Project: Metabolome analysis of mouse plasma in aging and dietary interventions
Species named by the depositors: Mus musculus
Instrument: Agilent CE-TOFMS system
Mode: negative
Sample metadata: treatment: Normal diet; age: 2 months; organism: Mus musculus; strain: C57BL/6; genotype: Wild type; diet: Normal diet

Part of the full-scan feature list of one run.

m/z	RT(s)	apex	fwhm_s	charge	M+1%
92.291	23	3.2e3	5	-	-
61.929	23	1.4e3	6	-	-
61.189	24	2.3e3	13	-	-
94.991	24	1.6e3	16	-	-
118.957	25	1.6e3	5	-	-
134.047	25	2.3e3	5	-	-
61.381	25	2.0e3	5	-	-
60.423	27	4.4e3	5	-	-
118.185	27	1.9e3	5	-	-
92.246	27	3.9e3	5	-	-
60.658	28	3.3e3	5	-	-
91.034	28	2.4e3	5	-	-
124.039	29	4.1e3	108	-	-
60.563	29	3.7e3	8	-	-
60.283	29	5.7e3	8	-	-
134.043	29	2.8e3	22	-	-
123.992	29	2.5e3	8	-	-
118.286	29	2.0e3	7	-	-
60.699	30	3.2e3	4	-	-
77.022	30	1.7e3	12	-	-
120.817	31	2.8e3	9	-	-
92.576	31	1.6e3	5	-	-
121.765	31	1.5e3	9	-	-
60.166	31	6.9e3	7	-	-
60.491	31	4.0e3	7	-	-
58.460	33	1.6e3	7	-	-
120.657	33	3.3e3	5	-	-
118.869	33	1.6e3	9	-	-
60.292	34	5.4e3	5	-	-
92.413	35	2.6e3	6	-	-
61.299	35	2.0e3	5	-	-
106.021	35	2.0e3	5	-	-
121.630	35	1.6e3	7	-	-
121.778	35	1.5e3	5	-	-
92.278	36	3.6e3	7	-	-
60.522	37	3.8e3	9	-	-
344.983	37	1.4e3	5	-	-
58.722	37	4.2e3	7	-	-
60.206	38	6.2e3	5	-	-
61.208	38	2.6e3	5	-	-
118.463	38	1.8e3	7	-	-
120.536	39	3.5e3	6	-	-
61.093	39	3.0e3	5	-	-
120.900	39	2.6e3	5	-	-
77.022	39	1.9e3	5	-	-
91.036	39	1.6e3	6	-	-
121.829	39	1.3e3	7	-	-
92.682	39	1.4e3	5	-	-
60.676	40	3.2e3	6	-	-
121.456	41	1.8e3	4	-	-
118.755	41	1.6e3	5	-	-
61.929	42	1.3e3	5	-	-
118.008	43	1.8e3	7	-	-
61.618	43	1.6e3	6	-	-
123.988	43	2.7e3	4	-	-
118.109	43	2.0e3	7	-	-
60.849	45	2.7e3	5	-	-
61.135	45	2.6e3	6	-	-
61.920	45	1.4e3	6	-	-
61.581	46	1.7e3	7	-	-
60.881	47	2.5e3	7	-	-
121.187	47	2.5e3	6	-	-
61.673	47	1.7e3	5	-	-
92.682	47	1.4e3	7	-	-
92.268	47	3.7e3	7	-	-
194.984	47	3.1e3	11	-	-
92.224	48	4.0e3	6	-	-
120.983	48	2.3e3	6	-	-
60.278	49	5.6e3	5	-	-
77.022	49	1.5e3	8	-	-
60.184	49	6.6e3	9	-	-
121.958	49	1.3e3	8	-	-
61.718	50	1.5e3	6	-	-
120.172	51	7.3e3	7	-	-
121.354	51	2.0e3	5	-	-
61.453	51	1.8e3	7	-	-
60.948	51	2.4e3	7	-	-
118.964	51	1.6e3	9	-	-
121.694	51	1.5e3	7	-	-
134.047	52	2.4e3	3	-	-
92.291	53	3.4e3	7	-	-
61.312	53	1.9e3	3	-	-
92.654	53	1.4e3	5	-	-
120.625	53	3.4e3	9	-	-
60.735	53	3.0e3	7	-	-
120.740	53	3.0e3	5	-	-
194.988	53	2.8e3	4	-	-
118.780	53	1.7e3	7	-	-
92.195	54	4.7e3	7	-	-
60.681	54	3.2e3	7	-	-
123.993	54	2.4e3	20	-	-
118.469	54	1.9e3	7	-	-
61.778	54	1.5e3	5	-	-
344.983	54	1.3e3	5	-	-
62.057	55	1.5e3	3	-	-
60.206	57	6.5e3	4	-	-
122.041	57	2.7e3	7	-	-
58.820	58	4.3e3	7	-	-
120.504	58	3.8e3	7	-	-
60.319	59	5.1e3	5	-	-
61.157	59	2.5e3	9	-	-
60.184	59	6.7e3	17	-	-
61.404	59	1.9e3	5	-	-
61.522	59	1.7e3	5	-	-
120.172	60	7.1e3	5	-	-
60.287	60	5.3e3	4	-	-
121.829	60	1.5e3	4	-	-
121.431	61	1.9e3	5	-	-
118.590	61	1.7e3	5	-	-
682.029	61	1.6e3	11	-	-
121.758	61	1.5e3	5	-	-
60.166	61	6.9e3	29	-	-
58.967	61	4.4e3	5	-	-
134.043	61	2.8e3	13	-	-
121.214	61	2.2e3	5	-	-
60.595	62	3.6e3	5	-	-
61.244	62	2.3e3	6	-	-
123.993	62	2.3e3	117	-	-
92.531	62	1.9e3	6	-	-
92.559	64	1.7e3	5	-	-
118.926	64	1.7e3	5	-	-
61.773	65	1.4e3	10	-	-
60.373	67	4.7e3	5	-	-
118.280	67	2.0e3	5	-	-
122.111	67	1.3e3	3	-	-
61.299	67	2.1e3	6	-	-
92.520	67	2.1e3	9	-	-
59.949	68	7.6e3	10	-	-
60.283	69	5.4e3	7	-	-
92.503	69	2.1e3	6	-	-
94.991	69	2.0e3	38	-	-
60.826	70	2.7e3	6	-	-
118.184	70	1.9e3	5	-	-
120.753	71	2.9e3	10	-	-
61.947	71	1.4e3	7	-	-
58.771	71	4.2e3	8	-	-
60.890	71	2.6e3	5	-	-
118.217	72	1.9e3	6	-	-
77.023	73	1.7e3	11	-	-
61.381	74	2.1e3	5	-	-
118.342	74	2.0e3	9	-	-
58.896	75	4.1e3	5	-	-
92.223	75	4.2e3	13	-	-
61.344	75	2.0e3	10	-	-
92.581	75	1.8e3	7	-	-
121.566	75	1.7e3	5	-	-
121.906	76	1.4e3	5	-	-
58.936	77	4.6e3	5	-	-
58.971	77	4.4e3	4	-	-
121.534	77	1.8e3	6	-	-
121.681	77	1.5e3	4	-	-
61.189	78	2.5e3	11	-	-
60.224	79	5.9e3	3	-	-
118.564	79	1.8e3	5	-	-
59.913	79	8.0e3	11	-	-
120.172	79	7.3e3	21	-	-
118.970	79	1.7e3	6	-	-
60.554	80	3.7e3	6	-	-
61.308	81	2.1e3	7	-	-
62.093	81	1.4e3	3	-	-
121.778	81	1.4e3	5	-	-
61.454	82	1.8e3	6	-	-
121.649	82	1.6e3	9	-	-
118.932	83	1.9e3	11	-	-
60.418	83	4.4e3	5	-	-
120.957	83	2.4e3	9	-	-
344.976	83	1.5e3	11	-	-
92.430	84	2.5e3	6	-	-
75.980	84	2.3e3	74	-	-
682.023	84	1.5e3	37	-	-
59.886	85	8.4e3	5	-	-
59.922	85	7.8e3	5	-	-
120.408	85	4.3e3	7	-	-
92.665	85	1.5e3	8	-	-
121.791	85	1.4e3	7	-	-
194.988	86	3.1e3	8	-	-
61.526	86	1.7e3	7	-	-
58.967	87	4.6e3	5	-	-
94.995	87	1.5e3	8	-	-
58.704	87	4.0e3	7	-	-
119.980	88	6.5e3	5	-	-
60.871	88	2.8e3	5	-	-
58.941	89	4.5e3	9	-	-
134.043	89	2.8e3	43	-	-
117.977	89	1.6e3	5	-	-
92.223	90	4.3e3	4	-	-
61.554	90	1.6e3	5	-	-
61.121	91	2.6e3	5	-	-
118.716	91	1.6e3	5	-	-
121.290	91	2.1e3	5	-	-
118.456	92	1.9e3	3	-	-
118.830	92	1.6e3	7	-	-
58.757	93	4.2e3	8	-	-
194.988	93	3.1e3	3	-	-
61.299	93	2.1e3	3	-	-
120.357	93	4.7e3	7	-	-
58.869	93	4.2e3	7	-	-
60.690	93	3.2e3	6	-	-
60.165	94	6.9e3	13	-	-
60.500	94	3.9e3	7	-	-
120.804	94	2.8e3	9	-	-
118.197	94	2.0e3	7	-	-
344.977	94	1.5e3	10	-	-
61.846	94	1.4e3	9	-	-
89.027	94	1.3e3	15	-	-
91.034	95	1.8e3	12	-	-
60.636	95	3.4e3	8	-	-
61.440	95	1.8e3	7	-	-
121.758	95	1.4e3	7	-	-
60.441	96	4.3e3	9	-	-
118.065	96	1.9e3	5	-	-
119.904	97	6.9e3	8	-	-
60.206	97	6.4e3	4	-	-
121.636	97	1.7e3	5	-	-
61.801	97	1.4e3	5	-	-
58.891	98	4.1e3	4	-	-
92.615	98	1.5e3	5	-	-
60.373	99	4.9e3	4	-	-
60.319	99	5.4e3	5	-	-
60.513	99	4.2e3	5	-	-
92.223	99	4.2e3	4	-	-
94.991	99	1.6e3	17	-	-
119.929	100	7.3e3	6	-	-
58.615	100	3.7e3	4	-	-
92.413	101	2.6e3	7	-	-
60.210	102	6.4e3	5	-	-
118.927	102	1.7e3	5	-	-
121.829	102	1.4e3	10	-	-
61.467	103	1.9e3	7	-	-
92.732	103	1.4e3	9	-	-
61.093	104	3.3e3	8	-	-
72.995	104	1.7e3	44	-	-
60.428	106	4.3e3	3	-	-
294.987	106	2.2e3	5	-	-
60.708	106	3.2e3	7	-	-
118.362	106	1.8e3	5	-	-
118.615	106	1.8e3	5	-	-
61.719	107	1.6e3	5	-	-
120.797	108	2.9e3	5	-	-
118.546	108	2.0e3	8	-	-
118.704	108	1.8e3	9	-	-
121.777	108	1.5e3	3	-	-
92.436	109	2.3e3	9	-	-
120.485	110	3.9e3	6	-	-
62.066	110	1.3e3	9	-	-
118.958	110	1.6e3	8	-	-
344.977	110	1.5e3	18	-	-
118.983	111	1.6e3	5	-	-
120.178	112	7.0e3	7	-	-
121.515	112	1.7e3	5	-	-
72.996	112	1.5e3	25	-	-
61.947	112	1.4e3	8	-	-
92.721	112	1.3e3	5	-	-
60.767	112	3.3e3	7	-	-
92.380	112	2.7e3	5	-	-
118.932	113	1.7e3	3	-	-
118.970	114	1.7e3	3	-	-
121.637	114	1.5e3	6	-	-
120.714	115	3.2e3	5	-	-
118.374	115	2.0e3	11	-	-
344.982	115	1.4e3	5	-	-
60.703	116	3.1e3	5	-	-
60.962	116	2.7e3	3	-	-
121.848	116	1.3e3	7	-	-
60.166	117	6.9e3	11	-	-
92.537	117	1.9e3	3	-	-
118.615	118	1.8e3	8	-	-
121.958	118	1.4e3	3	-	-
121.675	119	1.5e3	7	-	-
118.856	120	1.6e3	5	-	-
194.993	121	2.8e3	5	-	-
58.918	122	3.9e3	6	-	-
120.638	122	3.3e3	4	-	-
121.277	122	2.2e3	15	-	-
683.010	122	1.3e3	98	-	-
118.336	122	2.1e3	3	-	-
92.403	123	2.4e3	7	-	-
118.926	123	1.9e3	8	-	-
120.203	124	6.5e3	7	-	-
61.093	124	3.2e3	18	-	-
117.958	124	1.6e3	5	-	-
94.995	124	1.5e3	9	-	-
118.735	124	1.6e3	6	-	-
344.982	125	1.4e3	5	-	-
92.570	126	1.7e3	7	-	-
121.720	126	1.6e3	12	-	-
60.590	127	3.7e3	9	-	-
134.044	127	2.9e3	26	-	-
118.362	127	1.9e3	5	-	-
120.561	128	3.7e3	5	-	-
60.754	128	3.0e3	8	-	-
121.688	128	1.6e3	8	-	-
120.599	128	3.7e3	8	-	-
60.292	129	5.4e3	7	-	-
60.681	129	3.1e3	5	-	-
294.981	129	2.2e3	35	-	-
121.803	129	1.5e3	4	-	-
60.871	130	2.7e3	5	-	-
118.716	130	1.8e3	5	-	-
91.035	130	1.6e3	4	-	-
60.378	130	4.8e3	6	-	-
120.651	130	3.6e3	7	-	-
194.988	130	3.1e3	11	-	-
120.938	132	2.5e3	6	-	-
92.738	133	1.3e3	7	-	-
60.346	134	4.7e3	6	-	-
124.036	134	3.0e3	3	-	-
121.855	134	1.4e3	4	-	-
118.627	134	1.9e3	7	-	-
60.165	135	6.8e3	6	-	-
58.941	136	4.5e3	9	-	-
194.983	136	2.7e3	5	-	-
118.185	136	2.2e3	11	-	-
92.525	136	1.9e3	10	-	-
59.945	138	7.4e3	5	-	-
92.604	138	1.6e3	7	-	-
94.995	138	1.6e3	17	-	-
61.641	138	1.6e3	4	-	-
121.778	138	1.5e3	11	-	-
61.353	139	2.0e3	5	-	-
61.755	140	1.5e3	9	-	-
58.511	140	2.5e3	7	-	-
344.976	140	1.9e3	19	-	-
92.475	142	2.2e3	5	-	-
92.638	142	1.5e3	5	-	-
120.817	142	2.8e3	8	-	-
61.956	142	1.4e3	9	-	-
61.399	143	1.9e3	5	-	-
121.643	144	1.6e3	7	-	-
106.024	144	2.3e3	188	-	-
118.932	144	2.0e3	25	-	-
118.210	144	1.9e3	6	-	-
61.609	144	1.6e3	5	-	-
124.035	145	2.8e3	12	-	-
121.329	145	2.0e3	6	-	-
94.991	145	1.9e3	15	-	-
120.172	146	7.2e3	19	-	-
120.945	146	2.5e3	5	-	-
121.829	146	1.4e3	7	-	-
92.291	147	3.6e3	7	-	-
121.175	147	2.3e3	9	-	-
92.335	148	3.3e3	13	-	-
60.681	148	3.1e3	7	-	-
134.044	148	2.9e3	45	-	-
61.444	149	1.8e3	7	-	-
121.945	149	1.3e3	7	-	-
120.887	150	2.6e3	3	-	-
61.911	150	1.4e3	4	-	-
59.913	151	7.7e3	5	-	-
60.184	151	6.9e3	26	-	-
58.757	151	4.2e3	8	-	-
60.627	152	3.5e3	8	-	-
60.844	152	2.7e3	5	-	-
121.354	152	2.0e3	5	-	-
62.084	152	1.4e3	5	-	-
121.855	152	1.4e3	7	-	-
60.935	153	2.6e3	5	-	-
121.181	153	2.5e3	5	-	-
73.030	153	1.3e3	90	-	-
92.313	154	3.4e3	10	-	-
61.581	154	1.6e3	5	-	-
120.772	154	2.9e3	5	-	-
120.919	155	2.5e3	5	-	-
92.683	155	1.5e3	11	-	-
60.822	156	2.8e3	7	-	-
61.299	156	2.0e3	5	-	-
60.418	156	4.4e3	5	-	-
94.991	157	1.6e3	4	-	-
120.951	158	2.4e3	5	-	-
294.981	158	2.3e3	21	-	-
121.957	158	1.3e3	7	-	-
60.740	158	3.1e3	9	-	-
121.739	158	1.6e3	6	-	-
92.385	160	2.6e3	5	-	-
60.572	160	3.6e3	7	-	-
120.804	160	2.8e3	5	-	-
61.148	160	2.5e3	5	-	-
118.970	161	1.7e3	11	-	-
120.408	162	4.3e3	8	-	-
89.027	162	1.3e3	11	-	-
120.172	162	7.1e3	7	-	-
62.029	162	2.6e3	11	-	-
96.973	162	1.7e3	157	-	-
92.447	163	2.3e3	3	-	-
92.470	164	2.1e3	5	-	-
118.438	164	1.9e3	6	-	-
94.991	164	1.6e3	19	-	-
118.805	164	1.6e3	10	-	-
61.874	164	1.4e3	9	-	-
60.165	164	6.9e3	10	-	-
92.224	164	4.5e3	9	-	-
60.744	164	3.0e3	5	-	-
120.689	166	3.0e3	6	-	-
121.669	166	1.8e3	5	-	-
120.350	166	4.9e3	5	-	-
58.941	166	4.5e3	9	-	-
92.738	166	1.3e3	7	-	-
60.862	167	2.7e3	8	-	-
61.545	167	1.7e3	6	-	-
120.472	168	4.0e3	3	-	-
